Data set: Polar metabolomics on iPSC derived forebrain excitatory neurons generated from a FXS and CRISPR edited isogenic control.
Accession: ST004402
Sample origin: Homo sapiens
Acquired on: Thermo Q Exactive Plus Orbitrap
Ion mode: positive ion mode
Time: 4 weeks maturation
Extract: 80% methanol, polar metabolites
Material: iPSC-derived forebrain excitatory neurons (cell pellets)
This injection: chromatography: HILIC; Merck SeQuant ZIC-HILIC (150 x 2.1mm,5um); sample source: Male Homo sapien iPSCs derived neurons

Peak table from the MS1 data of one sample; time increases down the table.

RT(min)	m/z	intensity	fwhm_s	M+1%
11.39	237.955	2.7e4	54	-
11.42	118.082	6.8e4	32	-
11.42	373.911	6.5e4	31	-
11.42	458.848	6.1e4	55	-
11.42	220.097	3.2e4	45	-
11.42	293.945	3.1e4	86	-
11.42	402.840	3.1e4	41	-
11.42	185.990	2.8e4	51	-
11.42	118.074	2.7e4	39	-
11.42	85.051	2.6e4	15	-
11.44	286.237	2.8e4	32	-
11.44	235.080	2.7e4	34	-
11.44	188.107	2.3e4	15	-
11.44	148.060	2.1e4	15	-
11.47	452.843	4.3e4	35	-
11.47	256.890	2.9e4	76	-
11.47	112.112	2.6e4	31	-
11.47	195.968	2.2e4	26	-
11.47	235.180	1.9e4	12	-
11.47	139.021	1.5e4	16	-
11.49	95.061	3.9e5	22	-
11.49	100.112	3.8e5	15	-
11.49	181.097	3.5e4	117	-
11.49	204.007	3.1e4	83	-
11.49	395.893	3.0e4	73	-
11.49	194.137	2.9e4	66	-
11.49	157.074	2.6e4	19	-
11.49	197.128	2.6e4	71	-
11.49	144.927	2.4e4	26	-
11.49	311.269	2.2e4	15	-
11.49	360.871	2.1e4	23	-
11.51	262.907	2.3e5	86	-
11.51	189.160	1.1e5	15	-
11.51	303.921	6.2e4	86	-
11.51	201.123	1.7e4	12	-
11.51	119.093	1.7e4	7	-
11.54	139.018	4.0e5	120	-
11.54	379.916	7.8e4	54	-
11.56	240.925	3.4e4	54	-
11.56	126.103	2.9e4	58	-
